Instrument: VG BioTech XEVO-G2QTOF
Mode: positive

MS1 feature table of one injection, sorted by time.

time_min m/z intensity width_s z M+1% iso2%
2.92 726.225 4.8e2 1 - - -
2.92 774.212 4.3e2 2 - - -
2.92 773.200 3.9e2 1 - - -
2.92 339.045 4.0e2 1 - - -
2.92 466.114 3.8e2 1 - - -
2.93 773.229 8.6e2 2 1 21 -
2.93 188.069 4.0e2 1 - - -
2.93 659.167 3.8e2 2 - - -
2.93 466.105 4.5e2 1 - - -
2.93 142.089 3.5e2 1 - - -
2.93 773.214 8.9e2 3 - - -
2.93 447.118 8.2e2 2 - - -
2.93 202.950 5.2e2 1 - - -
2.94 513.103 3.8e2 2 - - -
2.94 723.183 4.7e2 3 - - -
2.94 692.204 6.3e2 1 - - -
2.94 466.100 4.4e2 1 - - -
2.95 356.109 3.9e2 1 - - -
2.95 629.158 6.4e2 2 - - -
2.95 773.200 5.7e2 2 - - -
2.95 393.062 3.5e2 0 - - -
2.96 693.183 3.5e2 1 - - -
2.96 327.108 6.5e2 2 - - -
2.96 516.118 3.5e2 2 - - -
2.96 487.116 4.1e2 1 - - -
2.96 169.982 3.8e2 1 - - -
2.96 370.094 3.7e2 1 - - -
2.96 169.978 3.6e2 3 - - -
2.97 209.044 5.3e2 2 - - -
2.97 182.985 3.8e2 2 - - -
2.97 305.066 3.7e2 3 - - -
2.97 356.105 5.0e2 2 - - -
2.97 139.037 4.6e2 2 - - -
2.97 157.050 3.8e2 2 - - -
2.97 337.093 7.5e2 3 - - -
2.97 747.156 3.6e2 1 - - -
2.97 387.156 9.8e2 3 1 28 -
2.97 370.115 4.4e2 1 - - -
2.97 393.056 4.1e2 2 - - -
2.97 354.093 8.8e2 2 - - -
2.97 596.171 4.9e2 3 - - -
2.97 449.040 4.1e2 1 1 28 -
2.97 447.109 3.6e2 1 - - -
2.98 465.111 7.0e2 1 1 28 -
2.98 179.034 7.1e2 3 1 18 -
2.98 577.161 4.6e2 1 - - -
2.98 356.112 4.3e2 1 - - -
2.98 396.135 3.9e2 1 - - -
2.98 707.203 5.7e2 1 - - -
2.98 135.044 5.4e2 2 - - -
2.98 692.196 5.1e2 1 - - -
2.98 596.176 5.0e2 1 1 29 -
2.98 393.062 4.1e2 1 - - -
2.99 706.170 3.5e2 1 - - -
2.99 128.951 5.6e2 2 - - -
2.99 341.139 5.6e2 2 1 14 -
2.99 614.175 4.0e2 2 - - -
2.99 265.149 4.5e2 1 - - -
2.99 711.214 3.5e2 1 - - -
2.99 708.190 6.4e2 2 - - -
2.99 693.205 3.5e2 0 - - -
3.00 577.157 5.2e2 2 1 32 -
3.00 705.181 4.9e2 1 - - -
3.00 337.089 3.9e2 1 - - -
3.00 692.187 5.5e2 1 - - -
3.00 710.222 5.1e2 2 - - -
3.01 708.185 3.9e2 1 - - -
3.01 265.155 6.0e2 3 - - -
3.01 594.267 4.6e2 1 - - -
3.01 186.956 4.6e2 1 - - -
3.01 691.205 4.5e2 1 - - -
3.02 517.141 4.9e2 1 - - -
3.02 613.189 4.6e2 1 - - -
3.02 487.122 3.7e2 1 - - -
3.02 130.159 7.5e2 2 - - -
3.02 639.331 3.5e2 1 - - -
3.03 202.949 4.1e2 1 - - -
3.03 515.123 8.4e2 1 - - -
3.03 128.948 4.2e2 1 - - -
3.03 149.073 6.5e2 3 - - -
3.03 197.082 4.0e2 1 - - -
3.03 197.080 5.0e2 2 - - -
3.03 182.986 3.8e2 4 - - -
3.03 347.127 6.8e2 3 - - -
3.04 365.138 5.8e2 3 - - -
3.04 708.194 3.8e2 1 - - -
3.04 454.017 4.8e2 1 - - -
3.04 261.127 3.9e2 1 - - -
3.05 498.012 3.5e2 1 - - -
3.05 236.078 3.5e2 1 - - -
3.05 736.168 8.9e2 1 - - -
3.05 551.127 7.4e2 4 2 53 -
3.05 401.167 8.0e2 1 - - -
3.05 728.176 7.9e2 1 - - -
3.05 395.060 5.7e2 1 - - -
3.05 747.156 4.5e2 2 - - -
3.05 175.149 8.2e2 0 - - -
3.05 1116.217 7.6e2 1 - - -
3.05 1118.226 5.1e2 1 1 43 -
3.05 270.004 4.4e2 2 - - -
3.05 543.637 4.4e2 1 - - -
3.06 763.118 9.6e2 1 - - -
3.06 762.102 5.1e2 1 - - -
3.06 395.054 4.1e2 1 - - -
3.06 145.064 6.3e2 2 1 16 -
3.06 737.167 8.3e2 1 - - -
3.06 338.096 4.2e2 1 1 33 -
3.06 395.067 5.3e2 1 - - -
3.07 913.708 9.0e2 1 - - -
3.07 551.122 5.6e2 1 - - -
3.07 735.663 4.7e2 2 - - -
3.07 728.673 4.2e2 3 - - -
3.07 182.053 3.8e2 1 - - -
3.07 131.050 3.5e2 1 - - -
3.07 516.123 5.3e2 1 - - -
3.07 517.137 5.0e2 1 - - -
3.07 558.607 9.8e2 1 - - -
3.07 323.056 7.7e2 3 - - -
3.07 1415.370 4.0e2 1 - - -
3.07 708.186 8.9e2 1 1 56 -
3.07 735.156 7.3e2 3 - - -
3.07 912.200 5.4e2 0 - - -
3.07 764.129 4.8e2 2 - - -
3.07 377.084 4.3e2 2 - - -
3.07 762.123 5.8e2 1 - - -
3.07 735.642 3.6e2 1 - - -
3.08 601.076 5.1e2 3 - - -
3.08 1061.287 4.3e2 1 1 44 -
3.08 146.032 3.8e2 4 - - -
3.08 737.162 8.0e2 5 - - -
3.08 338.100 5.5e2 3 - - -
3.08 1090.256 4.5e2 2 2 81 -
3.08 353.203 3.9e2 1 - - -
3.08 173.131 3.9e2 2 - - -
3.08 499.123 9.8e2 2 - - -
3.08 395.058 6.4e2 1 - - -
3.08 731.185 3.6e2 3 - - -
3.09 708.193 8.5e2 1 - - -
3.09 914.208 5.2e2 2 - - -
3.09 166.045 3.7e2 2 - - -
3.09 517.137 5.6e2 1 - - -
3.09 338.092 5.5e2 2 - - -
3.09 1115.200 4.9e2 3 - - -
3.09 913.228 4.9e2 1 - - -
3.09 1119.221 4.4e2 1 - - -
3.09 1117.185 8.8e2 1 - - -
3.09 912.710 5.3e2 1 - - -
3.09 735.170 4.3e2 1 - - -
3.09 731.170 3.7e2 1 1 56 -
3.09 191.142 3.6e2 1 - - -
3.09 601.090 8.7e2 3 - - -
3.09 135.044 8.2e2 4 - - -
3.09 728.662 4.1e2 1 - - -
3.10 323.061 3.8e2 1 - - -
3.10 1118.224 7.3e2 2 - - -
3.10 708.182 7.3e2 2 - - -
3.10 1114.186 4.0e2 1 - - -
3.10 728.680 4.8e2 2 - - -
3.10 731.180 4.0e2 0 - - -
3.10 543.138 8.0e2 4 2 47 -
3.10 358.113 5.9e2 1 - - -
3.11 270.007 7.3e2 3 - - -
3.11 728.162 7.3e2 1 1 43 -
3.11 551.627 3.7e2 3 2 49 -
3.11 913.196 7.1e2 1 - - -
3.11 561.112 8.6e2 6 1 25 -
3.11 763.120 1.0e3 3 1 42 -
3.11 707.186 9.8e2 3 - - -
3.11 762.112 7.4e2 5 - - -
3.12 728.172 6.2e2 2 2 72 -
3.12 163.009 4.2e2 1 - - -
3.12 377.084 4.4e2 3 - - -
3.12 558.622 3.7e2 2 - - -
3.12 551.131 6.1e2 2 - - -
3.12 561.614 4.2e2 3 - - -
3.13 219.148 8.0e2 2 - - -
3.13 560.625 4.3e2 2 - - -
3.13 461.229 4.1e2 2 - - -
3.13 736.145 4.9e2 2 - - -
3.13 171.101 3.8e2 3 - - -
3.15 354.097 1.0e3 2 - - -
3.15 454.021 5.0e2 4 - - -
3.15 219.152 5.9e2 2 - - -
3.16 579.261 4.6e2 2 - - -
3.16 594.245 3.9e2 1 - - -
3.16 601.072 3.7e2 1 - - -
3.16 559.622 5.8e2 1 - - -
3.16 611.155 8.0e2 1 - - -
3.16 611.166 9.5e2 2 - - -
3.16 517.129 4.3e2 2 - - -
3.16 400.170 3.6e2 1 - - -
3.16 133.065 4.5e2 2 - - -
3.16 498.007 3.6e2 2 - - -
3.17 693.198 6.8e2 3 - - -
3.17 517.136 5.4e2 1 - - -
3.17 710.194 5.1e2 1 - - -
3.17 130.968 4.4e2 1 - - -
3.17 400.154 3.8e2 2 - - -
3.17 535.149 5.0e2 1 - - -
3.17 141.956 4.0e2 1 - - -
3.17 166.058 4.2e2 1 - - -
3.17 594.256 5.8e2 1 - - -
3.17 708.192 3.5e2 1 - - -
3.18 607.141 3.5e2 1 1 31 -
3.18 693.211 5.6e2 1 1 42 -
3.19 325.075 7.0e2 1 - - -
3.19 607.149 4.1e2 2 - - -
3.19 691.188 3.5e2 3 - - -
3.19 535.145 5.8e2 2 1 32 -
3.19 710.206 6.7e2 2 - - -
3.20 325.068 6.1e2 2 1 21 -
3.20 515.114 4.2e2 2 1 20 -
3.20 128.952 4.4e2 2 - - -
3.20 517.132 3.9e2 3 - - -
3.20 400.165 3.5e2 2 - - -
3.21 594.257 7.7e2 1 - - -
3.21 182.983 3.6e2 1 - - -
3.21 498.012 3.8e2 1 - - -
3.21 693.205 3.5e2 2 - - -
3.21 641.177 5.1e2 1 - - -
3.21 141.958 4.1e2 5 - - -
3.22 229.154 3.9e2 3 - - -
3.22 354.090 4.7e2 1 - - -
3.22 484.211 3.7e2 2 - - -
3.22 422.143 3.5e2 1 - - -
3.22 484.199 3.6e2 1 - - -
3.23 110.020 7.0e2 1 - - -
3.23 710.215 4.3e2 0 - - -
3.23 111.021 5.0e2 1 - - -
3.23 707.179 4.2e2 1 - - -
3.23 594.248 5.9e2 2 - - -
3.23 169.975 3.8e2 1 - - -
3.24 353.084 7.9e2 1 - - -
3.24 354.096 4.4e2 1 - - -
3.24 158.003 5.6e2 2 - - -
3.24 210.148 6.2e2 1 - - -
3.24 225.149 5.6e2 2 - - -
3.24 387.199 3.9e2 2 - - -
3.24 707.170 4.8e2 2 - - -
3.25 200.127 5.1e2 1 - - -
3.25 210.149 8.5e2 3 - - -
3.25 354.089 3.6e2 1 - - -
3.25 353.097 4.8e2 1 - - -
3.25 219.104 4.3e2 2 - - -
3.26 517.137 5.4e2 1 - - -
3.27 457.076 6.4e2 2 - - -
3.27 259.082 4.3e2 2 - - -
3.27 295.102 9.9e2 3 - - -
3.27 186.953 3.8e2 1 - - -
3.27 709.197 1.1e3 1 - - -
3.28 442.119 7.1e2 2 - - -
3.28 111.020 5.0e2 1 - - -
3.28 421.193 5.3e2 1 - - -
3.28 293.125 3.8e2 1 - - -
3.28 456.071 1.0e3 3 - - -
3.28 442.116 4.9e2 1 - - -
3.29 186.956 4.7e2 4 - - -
3.29 709.204 9.2e2 1 - - -
3.29 325.136 4.4e2 1 - - -
3.29 127.074 4.2e2 3 - - -
3.29 169.977 3.9e2 2 - - -
3.29 164.044 8.1e2 2 - - -
3.29 517.128 3.8e2 2 - - -
3.30 325.142 4.9e2 0 - - -
3.30 405.167 4.3e2 2 - - -
3.31 423.179 7.0e2 2 - - -
3.31 130.966 5.9e2 4 - - -
3.31 365.068 3.9e2 1 - - -
3.31 420.178 4.1e2 1 - - -
3.32 478.651 9.0e2 2 - - -
3.32 746.189 6.9e2 1 - - -
3.32 182.985 4.1e2 2 - - -
3.32 517.137 5.1e2 3 - - -
3.32 478.656 7.4e2 1 2 50 -
3.33 707.182 4.6e2 5 - - -
3.33 469.644 3.8e2 1 2 29 -
3.34 141.958 3.6e2 2 - - -
3.34 194.055 3.6e2 3 - - -
3.34 225.075 6.7e2 3 - - -
3.34 578.266 4.8e2 1 - - -
3.34 395.076 9.2e2 1 - - -
3.34 131.049 5.1e2 3 - - -
3.35 578.261 9.2e2 3 - - -
3.35 395.070 7.9e2 1 - - -
3.35 469.146 6.8e2 2 2 68 -
3.35 707.190 5.3e2 1 - - -
3.35 399.630 4.0e2 2 2 42 -
3.35 709.199 9.5e2 2 - - -
3.35 111.020 4.8e2 2 - - -
3.35 173.132 3.5e2 1 - - -
3.36 130.966 5.2e2 2 - - -
3.36 128.951 4.8e2 6 - - -
3.36 517.142 4.0e2 1 - - -
3.36 169.976 3.9e2 4 - - -
3.36 408.635 4.4e2 3 - - -
3.36 256.154 4.1e2 3 - - -
3.36 227.128 3.9e2 2 - - -
3.37 709.204 7.3e2 1 - - -
3.37 762.086 4.3e2 1 1 59 29
3.37 763.124 5.0e2 1 - - -
3.38 175.148 6.6e2 2 - - -
3.38 655.209 4.3e2 0 - - -
3.38 762.128 3.4e2 1 - - -
3.38 408.012 5.7e2 1 - - -
3.38 409.021 4.2e2 2 - - -
3.38 470.153 3.9e2 2 1 20 -
3.38 747.173 5.1e2 2 - - -
3.38 395.053 3.7e2 1 - - -
3.38 395.068 5.4e2 1 - - -
3.38 191.142 4.5e2 3 - - -
3.38 147.067 3.9e2 1 - - -
3.38 760.100 9.1e2 1 - - -
3.38 1116.200 7.5e2 1 - - -
3.38 270.004 4.2e2 2 - - -
3.38 601.079 4.1e2 3 - - -
3.38 655.196 3.9e2 2 - - -
3.39 1114.169 4.0e2 1 - - -
3.39 515.118 7.3e2 3 - - -
3.39 147.065 5.8e2 3 - - -
3.39 288.014 4.5e2 1 - - -
3.39 372.128 8.7e2 4 1 22 -
3.39 1114.201 5.3e2 1 1 91 -
3.39 392.057 3.7e2 1 - - -
3.39 551.630 3.5e2 2 - - -
3.39 408.007 4.5e2 1 - - -
3.39 377.084 4.3e2 1 - - -
3.39 469.145 3.8e2 1 - - -
3.39 558.109 3.7e2 1 2 92 -
3.39 707.174 8.8e2 1 - - -
3.39 394.056 8.6e2 1 - - -
3.39 763.113 8.2e2 2 - - -
3.39 470.159 4.8e2 1 - - -
3.39 735.152 4.2e2 2 - - -
3.40 560.109 8.3e2 2 2 58 -
3.40 394.067 5.7e2 1 - - -
3.40 746.184 5.5e2 1 1 57 -
3.40 1118.199 3.4e2 1 1 54 -
3.40 1116.218 8.1e2 1 1 112 -
3.40 372.141 4.3e2 1 - - -
3.40 707.185 1.0e3 2 1 45 -
3.40 129.054 7.4e2 4 - - -
3.40 515.125 5.2e2 1 - - -
3.40 450.041 5.0e2 2 - - -
3.40 111.044 6.4e2 2 - - -
3.40 135.044 3.5e2 1 - - -
3.40 139.038 1.0e3 3 - - -
3.40 551.127 6.2e2 3 - - -
3.40 1117.188 5.4e2 1 - - -
3.40 194.072 3.5e2 1 - - -
3.40 408.012 5.9e2 2 - - -
3.41 1114.187 6.5e2 1 1 108 -
3.41 736.159 5.3e2 3 2 73 -
3.41 337.091 4.5e2 2 - - -
3.41 543.132 3.8e2 1 - - -
3.41 375.075 3.6e2 1 - - -
3.41 375.070 5.5e2 2 - - -
3.41 395.063 4.9e2 1 - - -
3.41 194.077 3.6e2 2 - - -
3.41 394.060 7.3e2 2 - - -
3.41 377.080 4.1e2 1 - - -
3.41 369.079 3.5e2 2 - - -
3.41 761.093 7.7e2 1 - - -
3.41 550.121 3.7e2 1 - - -
3.41 731.192 3.6e2 2 - - -
3.41 707.178 9.1e2 1 - - -
3.42 763.123 7.1e2 1 1 20 -
3.42 111.045 4.4e2 1 - - -
3.42 450.038 3.8e2 1 - - -
3.42 731.180 5.1e2 2 - - -
3.42 288.018 4.9e2 3 - - -
3.42 1117.193 4.9e2 1 - - -
3.43 470.152 5.9e2 3 - - -
3.43 760.102 6.6e2 1 - - -
3.43 730.194 7.8e2 1 - - -
3.44 449.045 9.6e2 1 1 42 -
3.44 730.183 8.9e2 2 - - -
3.44 175.073 8.3e2 2 1 19 -
3.44 478.652 5.4e2 2 - - -
3.44 643.167 4.0e2 2 1 62 -
3.44 517.135 3.5e2 2 - - -
3.44 707.187 5.6e2 1 - - -
3.44 323.129 5.5e2 2 - - -
3.44 195.065 9.2e2 1 - - -
3.45 730.178 6.6e2 2 - - -
3.45 707.207 4.3e2 0 - - -
3.45 235.096 4.2e2 2 - - -
3.45 478.151 1.0e3 3 - - -
3.46 242.163 8.4e2 1 - - -
3.46 123.079 4.5e2 2 - - -
3.46 478.154 5.8e2 1 - - -
3.46 611.166 7.2e2 2 - - -
3.46 165.128 4.9e2 3 - - -
3.47 140.107 1.0e3 3 - - -
3.47 325.072 5.6e2 2 - - -
3.47 709.205 4.4e2 1 - - -
3.47 113.062 4.0e2 1 - - -
3.47 611.158 8.0e2 2 - - -
3.47 449.046 3.6e2 1 - - -
3.48 147.115 4.3e2 2 - - -
3.48 179.145 4.3e2 3 - - -
